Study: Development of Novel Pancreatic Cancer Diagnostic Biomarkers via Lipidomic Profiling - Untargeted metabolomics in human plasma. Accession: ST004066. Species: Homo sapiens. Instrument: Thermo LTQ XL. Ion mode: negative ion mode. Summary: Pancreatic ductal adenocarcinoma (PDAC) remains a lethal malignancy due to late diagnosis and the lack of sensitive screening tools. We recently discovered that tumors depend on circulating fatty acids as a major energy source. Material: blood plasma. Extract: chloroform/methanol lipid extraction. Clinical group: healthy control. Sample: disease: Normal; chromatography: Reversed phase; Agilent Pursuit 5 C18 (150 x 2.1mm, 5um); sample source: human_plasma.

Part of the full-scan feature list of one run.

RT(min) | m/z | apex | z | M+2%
9.51 | 215.2 | 4.8e4 | - | -
9.51 | 257.2 | 4.7e4 | - | -
9.51 | 271.2 | 4.3e4 | - | -
9.51 | 187.1 | 3.8e4 | - | -
9.51 | 327.3 | 2.6e4 | - | -
9.51 | 341.3 | 2.4e4 | - | -
9.62 | 201.1 | 5.3e4 | - | -
9.71 | 215.2 | 4.4e4 | - | -
9.85 | 215.2 | 4.3e4 | - | -
9.93 | 341.3 | 2.1e4 | - | -
9.96 | 201.1 | 6.2e4 | - | -
9.96 | 215.2 | 4.8e4 | - | -
9.96 | 139.0 | 2.4e4 | - | -
10.05 | 159.1 | 3.6e4 | - | -
10.07 | 169.0 | 1.8e4 | - | -
10.10 | 215.2 | 4.5e4 | - | -
10.11 | 293.2 | 2.6e4 | - | -
10.15 | 201.1 | 5.9e4 | - | -
10.19 | 103.0 | 5.2e4 | - | -
10.19 | 243.2 | 4.6e4 | - | -
10.31 | 249.0 | 4.2e4 | - | -
10.31 | 175.0 | 3.0e4 | - | -
10.31 | 139.0 | 2.6e4 | - | -
10.32 | 113.0 | 3.1e5 | - | -
10.32 | 181.0 | 5.5e4 | - | -
10.32 | 130.0 | 3.7e4 | - | -
10.35 | 201.1 | 5.3e4 | - | -
10.35 | 243.2 | 5.1e4 | - | -
10.35 | 215.2 | 4.4e4 | - | -
10.46 | 91.0 | 1.5e4 | - | -
10.47 | 239.1 | 1.5e4 | - | -
10.50 | 831.7 | 3.5e4 | 1 | -
10.59 | 251.1 | 1.3e4 | - | -
10.61 | 857.7 | 5.0e4 | 1 | -
10.72 | 201.1 | 5.1e4 | - | -
10.78 | 327.3 | 2.3e4 | - | -
10.79 | 173.1 | 9.1e4 | - | -
10.79 | 201.1 | 5.2e4 | - | -
10.79 | 131.1 | 1.9e4 | - | -
10.80 | 243.2 | 4.5e4 | - | -
10.80 | 215.2 | 4.4e4 | - | -
10.80 | 293.2 | 2.2e4 | - | -
10.80 | 341.3 | 2.1e4 | - | -
10.99 | 666.6 | 4.8e4 | 1 | -
10.99 | 692.6 | 4.0e4 | - | -
11.10 | 243.2 | 4.7e4 | - | -
11.10 | 682.6 | 4.3e4 | 1 | -
11.10 | 656.6 | 3.9e4 | - | -
11.10 | 159.1 | 2.8e4 | - | -
11.10 | 169.0 | 2.4e4 | - | -
11.16 | 243.2 | 4.3e4 | - | -
11.17 | 201.1 | 4.8e4 | - | -
11.17 | 327.3 | 2.1e4 | - | -
11.18 | 157.0 | 2.0e4 | - | -
11.20 | 243.2 | 4.2e4 | - | -
11.38 | 243.2 | 4.4e4 | - | -
11.38 | 682.6 | 3.8e4 | - | -
11.38 | 215.2 | 3.6e4 | - | -
11.38 | 157.0 | 2.2e4 | - | -
11.49 | 187.1 | 4.5e4 | - | -
11.49 | 215.1 | 4.1e4 | - | -
11.49 | 313.3 | 3.2e4 | - | -
11.49 | 293.2 | 3.1e4 | - | -
11.49 | 327.3 | 2.6e4 | - | -
11.69 | 243.2 | 5.0e4 | - | -
11.69 | 215.2 | 4.2e4 | - | -
11.69 | 169.0 | 2.3e4 | - | -
11.84 | 157.0 | 2.2e4 | - | -
12.03 | 670.6 | 5.2e4 | - | -
12.03 | 680.6 | 2.5e4 | - | -
12.15 | 249.0 | 6.5e4 | - | -
12.15 | 238.9 | 2.8e4 | - | -
12.24 | 169.0 | 2.2e4 | - | -
12.29 | 130.0 | 6.5e4 | - | -
12.29 | 243.2 | 4.6e4 | - | -
12.30 | 215.2 | 3.9e4 | - | -
12.30 | 105.0 | 2.3e4 | - | -
12.46 | 139.0 | 3.3e4 | - | -
12.55 | 285.2 | 4.2e4 | - | -
12.56 | 201.1 | 5.4e4 | - | -
12.56 | 243.2 | 5.1e4 | - | -
12.56 | 169.0 | 2.2e4 | - | -
12.62 | 257.2 | 4.9e4 | - | -
12.63 | 229.2 | 6.1e4 | - | -
12.63 | 215.2 | 4.2e4 | - | -
12.63 | 271.2 | 4.0e4 | - | -
12.63 | 299.3 | 3.7e4 | - | -
12.63 | 159.1 | 3.1e4 | - | -
12.63 | 313.3 | 3.0e4 | - | -
12.63 | 293.2 | 2.9e4 | - | -
12.63 | 327.3 | 2.6e4 | - | -
12.64 | 201.1 | 5.4e4 | - | -
12.72 | 215.2 | 4.4e4 | - | -
12.81 | 215.2 | 4.2e4 | - | -
12.95 | 201.1 | 5.1e4 | - | -
12.95 | 215.2 | 4.2e4 | - | -
13.22 | 684.6 | 9.2e4 | 1 | 28
13.22 | 694.6 | 4.0e4 | - | -
13.22 | 711.6 | 2.7e4 | - | -
13.42 | 170.9 | 2.4e4 | - | -
13.43 | 313.3 | 2.2e4 | - | -
13.62 | 313.3 | 1.8e4 | - | -
13.71 | 187.1 | 4.4e4 | - | -
13.81 | 313.3 | 2.2e4 | - | -
13.93 | 187.1 | 4.5e4 | - | -
14.13 | 187.1 | 5.1e4 | - | -
14.13 | 243.2 | 3.8e4 | - | -
14.13 | 159.1 | 2.9e4 | - | -
14.21 | 187.1 | 5.0e4 | - | -
14.21 | 243.2 | 4.2e4 | - | -
14.21 | 170.9 | 2.2e4 | - | -
14.23 | 313.3 | 2.6e4 | - | -
14.23 | 227.0 | 2.5e4 | - | -
14.26 | 187.1 | 4.7e4 | - | -
14.71 | 243.2 | 4.2e4 | - | -
14.73 | 316.9 | 2.6e4 | - | -
14.73 | 313.3 | 2.5e4 | - | -
14.90 | 243.1 | 4.1e4 | - | -
14.93 | 201.1 | 4.9e4 | - | -
14.93 | 313.3 | 2.5e4 | - | -
14.94 | 138.0 | 3.0e4 | - | -
14.94 | 169.0 | 2.5e4 | - | -
15.13 | 227.0 | 2.9e4 | - | -
15.13 | 313.3 | 2.3e4 | - | -
15.16 | 243.2 | 3.6e4 | - | -
15.17 | 249.0 | 7.7e4 | - | -
15.29 | 243.1 | 3.9e4 | - | -
15.43 | 243.1 | 3.3e4 | - | -
15.65 | 169.0 | 2.3e4 | - | -
15.86 | 243.2 | 3.7e4 | - | -
15.86 | 169.0 | 2.6e4 | - | -
16.08 | 243.2 | 3.6e4 | - | -
16.22 | 169.0 | 2.1e4 | - | -
16.28 | 313.3 | 2.6e4 | - | -
16.38 | 243.2 | 4.1e4 | - | -
16.67 | 187.1 | 5.0e4 | - | -
16.82 | 169.0 | 2.0e4 | - | -
16.98 | 139.0 | 4.8e4 | - | -
17.12 | 62.0 | 2.8e4 | - | -
17.20 | 147.0 | 1.7e5 | - | -
17.20 | 229.2 | 3.2e4 | - | -
17.20 | 121.9 | 2.9e4 | - | -
17.24 | 119.9 | 7.8e4 | - | -
17.24 | 92.9 | 3.5e4 | - | -
17.27 | 187.1 | 3.0e4 | - | -
17.27 | 138.0 | 2.7e4 | - | -
17.33 | 228.9 | 5.1e4 | - | -
17.33 | 213.0 | 4.1e4 | - | -
17.40 | 344.0 | 5.2e4 | - | -
17.41 | 170.9 | 7.7e4 | - | -
17.43 | 306.9 | 7.8e4 | - | -
17.43 | 240.9 | 4.3e4 | - | -
17.46 | 238.9 | 1.3e5 | - | -
17.46 | 316.9 | 1.0e5 | - | -
17.47 | 249.0 | 2.5e5 | - | -
17.47 | 105.0 | 8.4e4 | - | -
17.47 | 362.9 | 5.9e4 | - | -
17.50 | 295.0 | 1.1e5 | - | -
17.50 | 310.9 | 9.4e4 | - | -
17.51 | 227.0 | 2.6e5 | - | -
17.54 | 216.9 | 1.3e5 | - | -
17.55 | 159.0 | 4.7e5 | - | -
17.55 | 273.0 | 9.4e4 | - | -
17.55 | 161.0 | 7.6e4 | - | -
17.56 | 288.9 | 2.0e5 | - | -
17.56 | 148.9 | 1.8e5 | - | -
17.56 | 278.9 | 1.0e5 | - | -
17.56 | 304.9 | 9.7e4 | - | -
17.56 | 150.9 | 7.3e4 | - | -
17.57 | 191.9 | 7.3e4 | - | -
17.60 | 164.9 | 2.9e5 | - | -
17.60 | 232.9 | 1.4e5 | - | -
17.60 | 166.9 | 9.1e4 | - | -
17.60 | 300.9 | 6.7e4 | - | -
17.69 | 147.0 | 1.8e5 | - | -
17.69 | 154.9 | 7.7e4 | - | -
17.80 | 119.9 | 1.6e5 | - | -
17.85 | 344.0 | 1.8e5 | - | -
17.86 | 169.0 | 5.8e4 | - | -
17.95 | 91.0 | 8.1e5 | - | -
18.05 | 91.0 | 9.3e5 | - | -
18.05 | 94.9 | 1.1e5 | - | -
18.05 | 92.9 | 9.3e4 | - | -
18.06 | 169.0 | 4.6e4 | - | -
18.09 | 91.0 | 1.1e6 | - | -
18.39 | 91.0 | 7.9e5 | - | -
18.39 | 170.9 | 2.2e5 | - | -
18.46 | 169.0 | 5.8e4 | - | -
18.65 | 94.9 | 4.6e4 | - | -
18.69 | 89.0 | 5.8e4 | - | -
18.87 | 91.0 | 7.5e5 | - | -
18.98 | 89.0 | 5.2e4 | - | -
19.08 | 91.0 | 8.4e5 | - | -
19.08 | 166.9 | 6.8e4 | - | -
19.25 | 91.0 | 1.0e6 | - | -
19.25 | 141.0 | 2.4e5 | - | -
19.51 | 91.0 | 7.6e5 | - | -
19.51 | 147.0 | 6.6e4 | - | -
19.68 | 89.0 | 6.7e4 | - | -
19.73 | 187.1 | 5.0e4 | - | -
19.83 | 91.0 | 5.9e5 | - | -
